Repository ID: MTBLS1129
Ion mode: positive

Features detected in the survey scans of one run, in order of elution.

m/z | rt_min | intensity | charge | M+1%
257.975 | 5.59 | 3.4e3 | - | -
225.911 | 5.60 | 4.2e3 | - | -
355.286 | 5.61 | 1.3e4 | - | -
125.085 | 5.61 | 4.2e3 | - | -
437.192 | 5.61 | 4.0e3 | - | -
129.979 | 5.61 | 3.9e3 | - | -
375.215 | 5.61 | 3.2e3 | - | -
382.319 | 5.61 | 1.5e4 | 1 | 19
175.133 | 5.62 | 8.3e3 | - | -
147.038 | 5.63 | 5.0e3 | - | -
256.954 | 5.63 | 3.6e3 | - | -
321.134 | 5.63 | 3.3e3 | - | -
272.933 | 5.63 | 7.9e3 | - | -
282.903 | 5.63 | 3.6e3 | - | -
263.201 | 5.64 | 2.0e4 | 1 | 17
357.278 | 5.64 | 4.3e3 | 1 | 23
229.142 | 5.65 | 3.7e3 | - | -
350.256 | 5.65 | 5.4e3 | 1 | 31
218.151 | 5.65 | 5.3e3 | - | -
255.945 | 5.66 | 1.1e4 | - | -
272.936 | 5.67 | 8.5e3 | - | -
384.296 | 5.68 | 3.3e3 | - | -
325.200 | 5.68 | 6.1e3 | - | -
125.083 | 5.68 | 4.1e3 | - | -
228.270 | 5.68 | 3.4e3 | - | -
168.028 | 5.69 | 3.4e3 | - | -
241.178 | 5.70 | 4.1e3 | - | -
301.073 | 5.70 | 3.6e3 | 1 | 27
237.002 | 5.71 | 4.9e3 | - | -
229.139 | 5.71 | 3.8e3 | - | -
282.281 | 5.72 | 2.2e4 | 1 | 20
485.334 | 5.72 | 7.0e3 | 1 | 26
262.143 | 5.72 | 5.3e3 | - | -
282.903 | 5.72 | 4.4e3 | - | -
256.954 | 5.73 | 3.8e3 | - | -
273.169 | 5.73 | 1.1e4 | - | -
351.114 | 5.73 | 5.8e3 | 1 | 20
359.230 | 5.73 | 5.2e3 | 1 | 20
305.117 | 5.73 | 5.0e3 | - | -
351.109 | 5.74 | 5.5e3 | 1 | 22
105.034 | 5.74 | 5.0e3 | - | -
289.449 | 5.74 | 4.5e3 | - | -
188.146 | 5.74 | 3.4e3 | - | -
625.245 | 5.74 | 3.3e3 | 1 | 30
393.261 | 5.76 | 3.7e3 | 1 | 22
229.142 | 5.76 | 3.4e3 | - | -
242.285 | 5.77 | 6.5e3 | - | -
603.539 | 5.78 | 3.5e3 | - | -
255.945 | 5.79 | 1.2e4 | - | -
144.982 | 5.79 | 5.4e3 | - | -
219.899 | 5.79 | 3.2e3 | - | -
217.104 | 5.80 | 3.8e3 | - | -
354.280 | 5.80 | 3.4e3 | - | -
372.309 | 5.80 | 3.8e3 | - | -
258.278 | 5.81 | 1.1e4 | 1 | 18
236.999 | 5.81 | 4.8e3 | - | -
627.532 | 5.81 | 4.4e3 | - | -
219.620 | 5.81 | 3.3e3 | - | -
304.301 | 5.81 | 1.0e4 | 1 | 23
147.035 | 5.82 | 4.9e3 | - | -
269.170 | 5.82 | 3.6e3 | - | -
317.163 | 5.82 | 4.8e3 | 1 | 19
239.218 | 5.82 | 3.5e3 | - | -
361.272 | 5.83 | 3.2e3 | - | -
502.290 | 5.83 | 9.5e3 | 1 | 28
272.933 | 5.84 | 7.5e3 | - | -
125.087 | 5.84 | 3.8e3 | - | -
322.295 | 5.84 | 6.1e3 | 1 | 21
279.096 | 5.85 | 8.3e3 | - | -
200.201 | 5.85 | 6.4e3 | 1 | 13
343.245 | 5.85 | 1.3e4 | 1 | 21
321.263 | 5.85 | 7.5e3 | - | -
511.156 | 5.86 | 1.7e4 | 1 | 26
325.198 | 5.86 | 1.2e4 | 1 | 16
527.131 | 5.86 | 1.0e4 | 1 | 27
279.233 | 5.87 | 1.5e4 | - | -
415.352 | 5.87 | 1.2e4 | 1 | 24
301.073 | 5.88 | 3.9e3 | - | -
229.139 | 5.88 | 3.7e3 | - | -
355.208 | 5.88 | 7.9e3 | 1 | 21
391.244 | 5.88 | 5.6e3 | - | -
218.151 | 5.89 | 4.5e3 | - | -
147.039 | 5.90 | 4.0e3 | - | -
73.532 | 5.91 | 4.8e3 | - | -
272.936 | 5.92 | 7.9e3 | - | -
291.196 | 5.93 | 1.2e4 | 1 | 16
225.914 | 5.93 | 4.0e3 | - | -
229.142 | 5.94 | 3.7e3 | - | -
282.903 | 5.94 | 4.1e3 | - | -
125.085 | 5.95 | 4.7e3 | - | -
218.151 | 5.96 | 4.8e3 | - | -
147.038 | 5.97 | 3.9e3 | - | -
511.151 | 5.97 | 3.2e3 | - | -
239.966 | 5.97 | 8.0e3 | - | -
301.077 | 5.97 | 4.0e3 | - | -
606.551 | 5.99 | 3.3e3 | - | -
457.397 | 5.99 | 1.0e4 | 1 | 32
627.536 | 5.99 | 4.4e3 | - | -
269.210 | 6.00 | 5.6e3 | - | -
369.351 | 6.00 | 5.5e3 | - | -
